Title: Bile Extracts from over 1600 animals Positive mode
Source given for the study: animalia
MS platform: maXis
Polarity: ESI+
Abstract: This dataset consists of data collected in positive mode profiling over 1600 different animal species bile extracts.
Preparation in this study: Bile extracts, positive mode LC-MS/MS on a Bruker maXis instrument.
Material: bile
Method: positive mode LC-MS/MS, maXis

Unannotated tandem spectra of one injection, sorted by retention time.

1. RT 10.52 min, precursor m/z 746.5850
mass <- c(135.0001, 325.2032, 327.2311, 375.2175, 377.2276, 378.2361, 609.4813, 675.6011, 678.5950, 679.5960, 680.5931, 743.5933, 744.5634, 744.6110)
relInt <- c(8, 9, 8, 17, 45, 10, 8, 11, 100, 46, 24, 31, 18, 19)

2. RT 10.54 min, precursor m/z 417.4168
mass <- c(123.0870, 124.0860, 151.1259, 164.1317, 177.1383, 179.1184, 179.1528, 180.1560, 192.1592, 206.1830, 346.3387, 361.3446, 374.3487, 417.4211)
relInt <- c(6, 4, 5, 10, 6, 7, 19, 6, 4, 4, 4, 7, 4, 100)

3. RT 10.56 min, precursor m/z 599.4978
mass <- c(158.9553, 226.9548, 303.2241, 315.2236, 316.2274, 319.2384, 320.2688, 327.2226, 596.5405, 596.6047, 597.4760, 597.5732, 597.6094, 599.4915)
relInt <- c(6, 8, 23, 16, 8, 12, 7, 23, 11, 33, 11, 14, 19, 100)

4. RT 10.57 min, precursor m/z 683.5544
mass <- c(226.9466, 264.2596, 282.2727, 300.2671, 300.2857, 616.5543, 617.5342, 617.5756, 680.5585, 680.5831, 681.5547, 681.5895, 681.6434, 683.5589)
relInt <- c(9, 20, 9, 9, 12, 56, 19, 21, 12, 14, 15, 13, 9, 100)

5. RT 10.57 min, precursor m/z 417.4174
mass <- c(179.1608, 193.1652, 207.1647, 216.9371, 246.2116, 265.0117, 319.3339, 321.1400, 346.3234, 361.3477, 417.4188)
relInt <- c(17, 10, 5, 4, 4, 5, 4, 8, 12, 8, 100)

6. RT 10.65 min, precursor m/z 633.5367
mass <- c(104.1086, 158.9647, 226.9509, 249.1991, 267.1315, 280.3015, 327.2026, 591.4875, 630.4466, 630.5713, 631.4850, 631.5370, 631.6034, 633.5422)
relInt <- c(2, 5, 10, 2, 3, 2, 2, 2, 3, 3, 2, 5, 4, 100)

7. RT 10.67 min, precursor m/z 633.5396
mass <- c(97.1086, 107.0845, 158.9651, 226.9521, 264.2690, 280.2425, 294.9347, 327.2328, 348.2005, 585.5013, 630.5468, 630.5916, 631.5443, 633.5402)
relInt <- c(2, 2, 7, 9, 2, 2, 2, 2, 2, 2, 2, 3, 6, 100)

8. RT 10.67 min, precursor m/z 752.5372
mass <- c(158.9673, 616.5635, 617.4387, 617.5096, 617.5662, 618.5726, 709.3751, 710.2667, 710.3246, 710.3856, 711.3787, 712.3781, 713.3855, 750.6437)
relInt <- c(3, 100, 5, 17, 45, 13, 66, 4, 7, 35, 28, 19, 5, 3)

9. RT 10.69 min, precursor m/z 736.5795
mass <- c(226.9514, 365.1912, 599.5267, 604.5433, 668.5948, 669.4306, 669.4966, 669.5948, 670.5211, 670.5963, 733.5296, 733.5998, 734.5480, 734.6246)
relInt <- c(2, 5, 2, 2, 100, 2, 4, 46, 3, 16, 2, 4, 4, 2)

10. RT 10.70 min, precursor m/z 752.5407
mass <- c(616.3802, 616.4252, 616.5623, 617.5642, 618.5797, 619.5754, 709.2561, 709.3771, 710.3805, 711.3864, 712.3632, 713.4100, 749.5867, 750.7029)
relInt <- c(7, 8, 100, 50, 13, 4, 9, 63, 34, 39, 12, 5, 7, 5)

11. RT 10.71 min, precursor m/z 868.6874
mass <- c(123.1146, 158.9570, 217.0310, 226.9490, 545.5108, 597.4733, 616.5068, 668.6035, 865.5594, 865.6316, 865.7088, 866.6082, 866.7068, 868.6837)
relInt <- c(2, 12, 10, 18, 3, 3, 3, 9, 3, 4, 3, 5, 3, 100)

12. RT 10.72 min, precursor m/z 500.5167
mass <- c(158.9615, 163.1170, 226.9523, 498.4666, 500.5174)
relInt <- c(11, 2, 8, 2, 100)

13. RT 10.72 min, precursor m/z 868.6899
mass <- c(158.9637, 217.0322, 226.9507, 305.2523, 349.2193, 557.4307, 595.4515, 668.5508, 668.5999, 671.5864, 865.6648, 865.7244, 866.7047, 868.6863)
relInt <- c(16, 11, 12, 3, 3, 3, 3, 3, 5, 3, 3, 3, 4, 100)

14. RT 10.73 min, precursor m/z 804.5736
mass <- c(185.1283, 226.9543, 343.2309, 668.3765, 668.4366, 668.4745, 668.5930, 669.4395, 669.5641, 669.6074, 670.5979, 735.6083, 800.6335, 801.5648)
relInt <- c(4, 7, 4, 4, 7, 7, 100, 5, 22, 45, 8, 4, 6, 4)

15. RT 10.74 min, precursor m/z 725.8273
mass <- c(146.9842, 542.4799, 543.4890, 666.4797, 667.4889, 668.5793, 685.3643, 685.4321, 686.4314, 722.5007, 722.6122, 723.5297, 723.5793, 725.8339)
relInt <- c(20, 79, 36, 100, 48, 19, 17, 50, 32, 21, 37, 36, 66, 71)

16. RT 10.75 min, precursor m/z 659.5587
mass <- c(133.9749, 148.9668, 265.2436, 283.2950, 318.9048, 337.2454, 369.3433, 370.0304, 639.5712, 656.5596, 656.6070, 657.5680, 657.6384, 659.5551)
relInt <- c(3, 3, 3, 3, 3, 3, 3, 3, 3, 4, 7, 9, 6, 100)

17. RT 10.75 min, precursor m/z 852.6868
mass <- c(123.1134, 158.9602, 204.1557, 286.1443, 402.4105, 580.3764, 616.5352, 616.5691, 693.5792, 717.6647, 788.5844, 849.6416, 850.7064, 852.6905)
relInt <- c(3, 4, 3, 3, 3, 3, 5, 5, 3, 3, 3, 4, 4, 100)

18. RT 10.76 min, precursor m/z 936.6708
mass <- c(158.9665, 226.9031, 226.9517, 294.9351, 429.3208, 668.6027, 868.6851, 869.5796, 869.6863, 870.6809, 890.6875, 933.6688, 934.6764, 934.7394)
relInt <- c(13, 5, 18, 7, 5, 7, 100, 9, 52, 24, 5, 7, 11, 10)

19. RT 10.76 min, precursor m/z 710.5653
mass <- c(193.0439, 282.2815, 367.1542, 642.3898, 642.4353, 642.5707, 643.4792, 643.5819, 644.5377, 644.5824, 707.5303, 707.5718, 708.5768, 708.6103)
relInt <- c(5, 5, 5, 6, 6, 100, 7, 49, 8, 12, 8, 17, 8, 7)

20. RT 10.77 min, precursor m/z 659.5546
mass <- c(99.0475, 268.2990, 270.2464, 273.1914, 337.1162, 589.4779, 589.5206, 590.5106, 656.4843, 656.6022, 657.2963, 657.5131, 657.5543, 659.5577)
relInt <- c(3, 2, 2, 2, 3, 3, 4, 4, 4, 4, 3, 3, 4, 100)

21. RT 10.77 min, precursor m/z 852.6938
mass <- c(133.0923, 158.9597, 226.9510, 351.2226, 513.3691, 616.5605, 617.5712, 719.5162, 721.5228, 721.5627, 849.6127, 850.6623, 850.7380, 852.6845)
relInt <- c(3, 6, 8, 3, 3, 4, 3, 3, 6, 3, 4, 4, 3, 100)

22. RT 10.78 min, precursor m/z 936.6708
mass <- c(216.9229, 218.9181, 226.9505, 868.5729, 868.6868, 869.6903, 870.6445, 870.6956, 871.6722, 891.6149, 933.6572, 933.7100, 934.6683, 936.6746)
relInt <- c(4, 5, 25, 17, 100, 42, 11, 22, 5, 6, 5, 8, 6, 8)

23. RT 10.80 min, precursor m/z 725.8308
mass <- c(215.1350, 313.1997, 542.4882, 543.5005, 666.4770, 667.3904, 667.4919, 668.4932, 668.6004, 685.4369, 686.4345, 722.5845, 723.5915, 725.8315)
relInt <- c(5, 5, 18, 6, 25, 4, 12, 6, 5, 13, 8, 10, 9, 100)

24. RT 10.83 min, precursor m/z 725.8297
mass <- c(342.2241, 467.3083, 542.4951, 543.5049, 563.3854, 666.4822, 667.4184, 667.4866, 668.4692, 685.4439, 686.4343, 722.5759, 723.5363, 725.8306)
relInt <- c(2, 4, 11, 2, 2, 18, 3, 5, 3, 9, 4, 6, 4, 100)

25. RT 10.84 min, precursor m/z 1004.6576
mass <- c(158.9702, 226.9493, 362.9264, 669.6150, 866.6154, 868.4593, 868.5684, 868.6954, 869.4964, 869.5679, 869.6812, 870.6836, 1000.6515, 1001.7863)
relInt <- c(15, 48, 9, 6, 7, 7, 19, 100, 11, 15, 59, 21, 7, 6)

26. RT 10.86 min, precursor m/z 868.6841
mass <- c(109.1015, 151.1504, 158.9642, 167.0569, 217.0017, 217.0401, 226.9509, 439.3012, 729.5621, 732.6318, 865.6446, 866.5002, 866.6980, 868.6817)
relInt <- c(1, 1, 2, 2, 1, 2, 8, 1, 2, 1, 1, 1, 3, 100)

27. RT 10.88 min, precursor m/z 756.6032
mass <- c(389.2247, 616.5593, 617.5815, 619.5213, 686.6066, 687.6064, 688.6185, 689.5585, 689.6246, 690.6251, 692.5812, 692.6238, 753.6044, 754.6454)
relInt <- c(21, 9, 8, 7, 42, 21, 100, 18, 45, 17, 9, 9, 8, 7)

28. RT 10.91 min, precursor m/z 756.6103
mass <- c(389.2318, 390.2256, 617.5627, 618.5720, 686.6080, 687.6058, 688.6168, 689.6243, 690.6279, 692.5464, 692.6140, 710.5977, 753.6566, 754.6371)
relInt <- c(20, 4, 3, 3, 28, 17, 100, 42, 12, 4, 12, 4, 4, 3)

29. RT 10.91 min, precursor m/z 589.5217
mass <- c(226.9586, 278.2699, 287.0011, 305.1912, 310.3109, 371.1730, 438.3576, 572.5863, 586.5501, 586.5930, 587.3721, 587.4646, 587.5134, 587.5473)
relInt <- c(37, 36, 25, 25, 33, 30, 24, 25, 30, 37, 26, 83, 100, 99)

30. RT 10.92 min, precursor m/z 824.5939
mass <- c(158.9641, 226.9577, 542.2626, 686.6070, 687.6095, 688.4590, 688.6161, 689.5512, 689.6208, 690.5261, 690.5933, 690.6279, 692.6046, 757.5663)
relInt <- c(6, 5, 5, 33, 13, 5, 100, 8, 46, 5, 7, 12, 10, 5)

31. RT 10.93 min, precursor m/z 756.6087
mass <- c(389.2287, 390.2316, 391.2302, 618.5817, 619.5027, 686.6075, 687.5019, 687.6104, 688.6194, 689.4152, 689.4803, 689.6255, 690.6318, 692.6086)
relInt <- c(28, 7, 3, 3, 4, 27, 3, 12, 100, 3, 5, 52, 14, 15)

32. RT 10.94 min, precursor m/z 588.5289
mass <- c(282.2794, 305.2396, 310.3065, 449.2445, 451.2558, 569.5681, 585.4589, 585.5096, 585.6096, 586.4641, 586.5265, 586.5665, 586.6149, 588.5280)
relInt <- c(3, 4, 10, 3, 3, 3, 3, 4, 7, 4, 5, 3, 7, 100)

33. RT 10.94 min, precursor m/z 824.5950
mass <- c(226.9573, 542.2537, 686.6053, 687.5240, 687.6111, 688.4562, 688.6160, 689.5242, 689.6263, 690.6266, 691.6171, 692.5939, 757.5428, 822.6902)
relInt <- c(7, 8, 25, 4, 16, 6, 100, 5, 49, 16, 4, 8, 6, 5)

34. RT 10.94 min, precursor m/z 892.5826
mass <- c(158.9619, 196.0948, 226.9000, 226.9485, 227.9418, 542.2644, 686.6120, 687.6332, 688.5620, 688.6194, 689.5862, 689.6346, 690.6369, 824.5278)
relInt <- c(71, 11, 9, 100, 6, 5, 8, 5, 12, 22, 5, 7, 7, 6)

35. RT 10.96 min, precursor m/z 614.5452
mass <- c(310.3055, 327.2180, 328.2091, 328.2402, 329.2351, 330.2353, 330.2733, 331.2568, 332.2967, 584.5880, 612.4563, 612.5031, 612.5574, 614.5464)
relInt <- c(4, 18, 6, 4, 9, 6, 4, 4, 4, 4, 5, 5, 9, 100)

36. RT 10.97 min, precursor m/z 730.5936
mass <- c(660.5986, 661.5195, 661.6003, 662.4832, 662.6043, 663.4444, 663.6034, 664.5594, 664.6109, 686.4332, 727.5035, 727.5961, 728.5111, 728.6002)
relInt <- c(38, 7, 19, 9, 100, 4, 44, 5, 11, 7, 5, 13, 5, 9)

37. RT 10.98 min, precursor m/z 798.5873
mass <- c(209.1081, 660.4897, 660.5869, 661.5284, 661.5970, 662.4294, 662.6031, 663.4762, 663.6083, 664.6138, 665.5776, 665.6154, 795.0826, 796.5145)
relInt <- c(3, 4, 42, 4, 22, 4, 100, 3, 39, 12, 3, 3, 2, 6)

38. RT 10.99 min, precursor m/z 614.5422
mass <- c(264.2711, 265.2741, 306.2871, 310.3149, 327.1928, 327.2225, 328.1134, 328.2267, 329.2480, 330.2449, 611.6339, 612.5226, 612.6063, 614.5471)
relInt <- c(5, 4, 7, 8, 5, 11, 5, 5, 10, 5, 4, 8, 4, 100)

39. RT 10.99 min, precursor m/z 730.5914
mass <- c(389.2839, 659.5773, 660.5928, 661.4387, 661.5950, 662.4736, 662.6027, 663.6091, 664.5984, 727.4773, 727.5659, 727.6083, 728.4593, 728.6026)
relInt <- c(3, 3, 35, 3, 17, 8, 100, 46, 11, 4, 5, 10, 5, 7)

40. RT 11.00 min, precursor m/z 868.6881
mass <- c(158.9635, 159.9641, 162.0441, 226.9481, 585.4207, 662.4301, 662.6047, 663.6127, 664.5984, 688.5788, 735.6256, 865.6747, 866.7064, 868.6812)
relInt <- c(28, 3, 2, 25, 2, 3, 9, 5, 4, 2, 2, 3, 4, 100)

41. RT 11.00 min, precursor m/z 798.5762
mass <- c(132.9937, 177.0625, 181.0238, 264.2129, 660.4384, 660.5889, 661.5950, 662.4891, 662.6033, 663.4475, 663.6019, 664.6157, 667.4576, 784.5374)
relInt <- c(3, 3, 3, 3, 4, 36, 20, 6, 100, 4, 60, 12, 3, 3)

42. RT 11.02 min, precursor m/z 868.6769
mass <- c(158.9630, 199.0257, 217.0369, 226.9113, 226.9500, 228.9589, 463.2738, 595.4922, 653.5519, 662.6096, 663.5898, 865.6896, 866.6445, 868.6812)
relInt <- c(27, 4, 3, 3, 26, 4, 3, 3, 3, 9, 3, 5, 6, 100)

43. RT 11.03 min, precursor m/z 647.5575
mass <- c(232.9061, 262.2526, 263.2512, 264.2628, 265.2679, 282.2733, 603.5099, 604.5203, 605.4983, 644.6777, 645.4999, 645.5731, 645.6611, 647.5551)
relInt <- c(5, 10, 6, 20, 7, 16, 4, 6, 5, 6, 11, 9, 4, 100)

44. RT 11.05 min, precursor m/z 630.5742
mass <- c(158.9654, 175.1452, 189.0477, 223.8219, 225.0521, 226.9476, 250.2328, 264.2679, 309.2762, 446.2647, 627.6223, 628.5703, 628.6565, 630.5698)
relInt <- c(9, 4, 4, 5, 4, 11, 5, 11, 4, 4, 5, 11, 8, 100)

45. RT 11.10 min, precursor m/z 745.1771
mass <- c(175.1298, 215.1482, 351.2262, 377.2271, 496.3226, 611.5112, 676.6039, 679.4310, 741.5538, 742.6932, 743.5135, 743.5802, 743.6555, 745.1791)
relInt <- c(16, 9, 13, 10, 14, 18, 8, 8, 8, 9, 9, 17, 18, 100)

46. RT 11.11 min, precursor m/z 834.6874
mass <- c(158.9621, 226.9526, 362.9235, 470.2021, 544.9879, 630.5742, 795.9817, 832.5825, 832.6316)
relInt <- c(85, 100, 11, 13, 10, 30, 14, 12, 16)

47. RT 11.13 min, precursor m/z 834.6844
mass <- c(158.9658, 164.9052, 173.0703, 226.9496, 294.9203, 362.9190, 543.2971, 567.4784, 630.5738, 631.5857, 632.5853, 652.6253, 834.6740)
relInt <- c(39, 5, 5, 62, 5, 17, 5, 9, 18, 9, 5, 5, 100)

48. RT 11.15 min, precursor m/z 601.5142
mass <- c(135.0036, 158.9647, 226.9511, 305.2302, 317.2438, 319.2644, 598.5184, 598.5673, 599.4577, 599.5665, 599.6111, 601.5134)
relInt <- c(3, 6, 7, 4, 3, 13, 7, 5, 3, 8, 9, 100)

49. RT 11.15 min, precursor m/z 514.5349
mass <- c(158.9669, 308.0258, 502.4069, 512.4143, 512.5103, 514.5325)
relInt <- c(6, 3, 2, 4, 5, 100)

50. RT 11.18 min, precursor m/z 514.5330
mass <- c(226.9472, 243.9379, 256.2564, 283.2434, 284.2745, 343.2346, 359.8133, 512.4320, 512.4855, 514.5322)
relInt <- c(2, 2, 4, 2, 2, 2, 2, 2, 2, 100)

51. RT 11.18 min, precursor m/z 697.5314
mass <- c(215.1255, 226.9559, 327.2267, 431.3713, 439.3329, 629.3677, 629.5410, 630.4427, 630.5762, 631.4654, 631.5625, 632.5650, 694.6078, 695.6055)
relInt <- c(5, 11, 6, 5, 7, 5, 100, 6, 82, 9, 25, 15, 7, 9)

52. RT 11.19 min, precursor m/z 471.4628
mass <- c(116.0417, 135.0036, 208.0808, 220.1886, 235.2092, 236.2270, 261.2224, 400.3608, 401.3828, 415.3431, 471.4616)
relInt <- c(4, 5, 4, 10, 17, 6, 4, 4, 4, 5, 100)

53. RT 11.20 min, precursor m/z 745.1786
mass <- c(175.1276, 200.9503, 226.9522, 273.1891, 380.2436, 421.2225, 496.3271, 612.9058, 737.5099, 742.5407, 743.5405, 743.5818, 743.6362, 745.1790)
relInt <- c(2, 2, 2, 2, 2, 2, 2, 2, 2, 3, 2, 3, 5, 100)

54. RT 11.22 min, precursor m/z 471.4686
mass <- c(134.9907, 135.0081, 159.0911, 200.9530, 218.9832, 220.1744, 220.1953, 235.2154, 236.2145, 266.0241, 415.4265, 469.3740, 471.4619)
relInt <- c(4, 11, 4, 6, 4, 8, 10, 7, 5, 4, 4, 4, 100)

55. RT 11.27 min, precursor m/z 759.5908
mass <- c(226.9510, 299.0581, 300.0446, 391.2414, 392.1835, 392.2517, 393.2597, 688.4571, 688.6009, 689.5978, 692.6239, 757.5650, 757.6328, 759.5894)
relInt <- c(22, 9, 5, 96, 6, 19, 8, 5, 5, 7, 10, 5, 6, 100)

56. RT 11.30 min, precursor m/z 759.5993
mass <- c(226.9426, 239.0929, 299.0627, 374.2159, 391.1505, 391.2460, 392.2469, 473.3499, 689.6190, 692.6207, 756.5988, 756.7158, 757.6334, 759.5950)
relInt <- c(6, 5, 4, 3, 8, 100, 30, 3, 4, 4, 4, 4, 5, 52)

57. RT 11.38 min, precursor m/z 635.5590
mass <- c(158.9661, 162.0520, 163.1483, 226.9530, 262.2571, 264.2677, 282.2766, 294.9404, 567.4379, 567.4766, 568.4771, 632.5765, 633.5333, 635.5562)
relInt <- c(12, 3, 3, 35, 3, 7, 2, 4, 2, 3, 3, 3, 2, 100)

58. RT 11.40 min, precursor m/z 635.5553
mass <- c(158.9651, 226.9497, 227.9589, 262.2499, 264.2687, 283.2550, 294.9328, 567.4623, 587.5662, 632.5685, 632.6087, 633.5414, 633.5780, 635.5547)
relInt <- c(20, 38, 4, 4, 5, 3, 3, 5, 2, 2, 3, 3, 4, 100)

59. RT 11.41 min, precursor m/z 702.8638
mass <- c(158.9654, 184.0275, 184.0730, 185.0778, 226.9505, 228.9540, 335.2175, 567.4649, 568.4851, 635.5474, 636.5704, 700.5790, 700.6302, 700.6757)
relInt <- c(27, 4, 100, 9, 63, 4, 6, 6, 4, 9, 4, 8, 5, 6)

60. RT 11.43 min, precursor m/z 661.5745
mass <- c(146.9362, 264.2684, 273.0438, 291.1895, 296.2949, 327.0723, 337.1074, 338.0909, 591.5311, 592.4849, 658.5883, 658.6377, 659.5981, 661.5696)
relInt <- c(1, 2, 1, 2, 2, 2, 3, 2, 3, 2, 3, 3, 4, 100)
